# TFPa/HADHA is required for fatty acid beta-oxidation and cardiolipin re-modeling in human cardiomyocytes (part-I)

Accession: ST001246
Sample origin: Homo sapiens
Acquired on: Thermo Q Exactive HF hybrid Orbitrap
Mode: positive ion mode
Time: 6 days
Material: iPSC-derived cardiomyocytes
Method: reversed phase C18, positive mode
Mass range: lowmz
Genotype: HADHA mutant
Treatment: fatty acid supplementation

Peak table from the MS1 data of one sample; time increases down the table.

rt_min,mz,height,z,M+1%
0.02,198.1764,2.3e5,-,-
0.07,131.1622,4.2e5,-,-
0.13,156.1130,6.7e5,-,-
0.14,198.1765,2.2e5,-,-
0.34,129.1021,4.4e5,-,-
0.34,214.0704,1.7e5,-,-
0.37,211.1933,1.9e5,-,-
0.38,365.1051,1.5e6,-,-
0.38,280.0917,6.3e5,-,-
0.38,371.2400,2.5e5,-,-
0.38,258.1098,1.2e6,-,-
0.38,159.0273,8.4e5,-,-
0.38,216.9225,4.7e5,-,-
0.38,140.0681,3.8e5,-,-
0.38,273.2064,3.7e5,-,-
0.38,272.1988,2.7e5,-,-
0.39,229.1545,1.2e6,1,12
0.39,185.1147,6.9e5,-,-
0.39,365.3007,6.0e5,1,14
0.39,130.0498,4.5e5,-,-
0.39,182.0811,4.4e5,-,-
0.39,269.0877,4.2e5,-,-
0.39,184.0943,4.1e5,-,-
0.39,362.9260,4.1e5,-,-
0.39,328.1362,2.7e5,-,-
0.39,420.8846,2.7e5,-,-
0.39,262.1649,2.5e5,-,-
0.39,294.9388,2.2e5,-,-
0.39,169.0583,2.0e5,-,-
0.39,156.0419,1.9e5,-,-
0.39,488.8719,1.8e5,-,-
0.39,352.8971,1.7e5,-,-
0.40,226.9512,1.5e6,-,-
0.40,265.1115,1.1e6,-,-
0.40,147.0762,5.8e5,-,-
0.40,214.1402,5.8e5,-,-
0.40,134.1174,5.5e5,-,-
0.40,430.9132,4.8e5,-,-
0.40,185.1647,4.4e5,-,-
0.40,242.9253,3.7e5,-,-
0.40,150.0583,3.7e5,-,-
0.40,199.1805,3.4e5,-,-
0.40,176.0657,3.1e5,-,-
0.40,498.9006,3.1e5,-,-
0.40,158.9639,3.0e5,-,-
0.40,177.1344,2.7e5,-,-
0.40,446.8873,2.5e5,-,-
0.40,378.8999,2.1e5,-,-
0.41,166.0862,1.7e6,1,5
0.41,167.0927,1.6e6,1,8
0.41,173.0783,1.6e6,1,10
0.41,317.1147,1.6e6,1,19
0.41,260.2078,9.5e5,1,15
0.41,244.1542,7.3e5,-,-
0.41,189.0523,6.9e5,-,-
0.41,214.1015,6.6e5,-,-
0.41,174.1488,6.1e5,-,-
0.41,175.0016,5.8e5,-,-
0.41,217.1045,4.3e5,-,-
0.41,252.0453,4.1e5,-,-
0.41,148.1139,3.8e5,-,-
0.41,205.0969,3.8e5,-,-
0.41,232.1540,3.1e5,-,-
0.41,121.0396,2.7e5,-,-
0.41,188.0704,2.4e5,-,-
0.41,126.0661,1.9e5,-,-
0.41,275.1421,1.7e5,-,-
0.41,213.1963,1.6e5,-,-
0.41,195.1226,1.6e6,1,8
0.41,253.1908,1.5e6,1,10
0.41,151.0964,1.3e6,-,-
0.41,239.1155,9.4e5,1,11
0.41,175.1188,4.7e5,-,-
0.41,134.0599,4.5e5,-,-
0.41,168.1230,3.9e5,-,-
0.41,208.1542,2.4e5,-,-
0.41,120.0808,2.0e5,-,-
0.42,200.1451,1.6e6,1,14
0.42,190.1438,4.7e5,-,-
0.42,199.1487,4.3e5,-,-
0.42,151.0351,3.9e5,-,-
0.42,191.0401,1.7e5,-,-
0.43,200.0737,6.6e5,-,-
0.43,223.1414,6.3e5,1,8
0.43,287.2498,2.0e5,-,-
0.44,203.1388,1.7e6,1,9
0.44,201.1596,1.7e6,1,10
0.44,281.2221,7.7e5,1,19
0.44,157.0834,6.6e5,-,-
0.44,279.2064,5.6e5,-,-
0.44,184.1330,4.9e5,-,-
0.44,144.1746,4.5e5,-,-
0.44,183.1015,4.3e5,-,-
0.44,267.2064,4.1e5,-,-
0.44,265.1908,3.5e5,1,9
0.44,219.1124,2.9e5,-,-
0.44,227.1750,2.5e5,-,-
0.44,225.1094,2.3e5,-,-
0.44,246.2173,2.1e5,-,-
0.44,260.1852,1.9e5,-,-
0.44,210.0892,1.7e5,-,-
0.45,172.1330,1.9e6,1,9
0.45,217.1543,1.2e6,-,-
0.45,335.1056,7.2e5,-,-
0.45,180.1018,7.0e5,-,-
0.45,131.1623,5.1e5,-,-
0.45,221.2010,5.0e5,-,-
0.45,217.1908,4.7e5,-,-
0.45,241.1907,3.7e5,-,-
0.45,160.0425,3.0e5,-,-
0.45,155.1064,2.7e5,1,16
0.45,193.1434,2.3e5,-,-
0.45,188.1279,2.1e5,-,-
0.45,133.0759,1.8e5,-,-
0.45,235.0978,1.8e5,-,-
0.45,357.0879,1.7e5,-,-
0.45,274.2012,1.6e5,-,-
0.45,160.0755,1.1e6,1,13
0.45,295.2377,8.9e5,1,18
0.45,183.1490,8.1e5,-,-
0.45,186.1486,7.6e5,-,-
0.45,293.2221,6.6e5,-,-
0.45,291.1011,3.4e5,-,-
0.45,138.1277,2.9e5,-,-
0.45,198.1486,2.8e5,-,-
0.45,228.2069,2.4e5,-,-
0.45,231.2064,2.4e5,-,-
0.45,238.2012,1.8e5,-,-
0.45,138.0913,1.7e5,-,-
0.45,208.1309,1.7e5,-,-
0.46,235.2167,7.4e5,-,-
0.46,367.1318,4.6e5,-,-
0.46,165.0480,3.0e5,-,-
0.46,332.2427,3.0e5,-,-
0.46,288.2165,2.4e5,-,-
0.46,200.0700,2.4e5,-,-
0.46,221.1645,1.9e5,-,-
0.46,210.1486,1.7e5,-,-
0.47,309.2533,1.4e6,1,19
0.47,386.1894,7.0e5,1,18
0.47,212.1647,3.1e5,-,-
0.47,231.1700,2.6e5,-,-
0.47,251.1851,2.6e5,-,-
0.47,230.1749,2.1e5,-,-
0.47,186.2215,2.1e5,-,-
0.47,262.1648,1.9e5,-,-
0.47,234.1334,1.6e5,-,-
0.48,149.0596,3.3e5,-,-
0.48,217.1067,3.3e5,-,-
0.48,209.2011,2.7e5,-,-
0.48,146.9802,2.3e5,-,-
0.48,200.1643,2.3e5,-,-
0.48,184.2057,1.8e5,-,-
0.48,311.1463,4.3e5,-,-
0.48,334.2222,4.2e5,-,-
0.48,233.0783,4.1e5,-,-
0.48,306.1908,4.0e5,-,-
0.48,357.2534,2.8e5,-,-
0.48,125.9862,2.6e5,-,-
0.48,198.1765,2.3e5,-,-
0.48,232.1540,2.2e5,-,-
0.49,244.1906,1.5e6,-,-
0.49,131.1065,7.1e5,-,-
0.49,289.2483,6.9e5,-,-
0.49,229.1407,6.9e5,-,-
0.49,307.2377,6.3e5,1,16
0.49,189.1484,2.0e5,-,-
0.49,183.0915,1.7e5,-,-
0.50,154.1225,1.9e6,-,-
0.51,259.1471,4.7e5,-,-
0.51,323.2690,3.8e5,-,-
0.51,404.2061,2.1e5,-,-
0.52,224.1279,2.2e5,-,-
0.53,316.2480,6.6e5,-,-
0.53,360.2740,7.1e5,-,-
0.53,144.1382,2.1e5,-,-
0.54,321.2533,3.9e5,1,28
0.55,228.1957,6.1e5,1,15
0.55,163.0752,2.5e5,-,-
0.55,288.9216,2.1e5,-,-
0.55,250.1775,1.9e5,-,-
0.55,273.2535,1.8e5,-,-
0.55,203.1211,1.6e5,-,-
0.56,268.1934,1.6e6,-,-
0.56,290.0743,4.3e5,-,-
0.56,261.1096,3.7e5,-,-
0.56,283.1802,2.9e5,-,-
0.56,257.1680,2.8e5,-,-
0.56,239.1276,2.4e5,-,-
0.56,292.0726,2.3e5,-,-
0.56,284.1850,2.3e5,-,-
0.56,277.2636,2.2e5,-,-
0.56,292.1751,2.1e5,-,-
0.56,278.8930,1.9e5,-,-
0.56,296.2582,2.9e5,1,27
0.56,366.2635,2.7e5,-,-
0.56,273.0907,1.9e5,-,-
0.56,340.2481,1.8e5,-,-
0.58,144.9820,3.4e5,-,-
0.58,432.2376,2.7e5,-,-
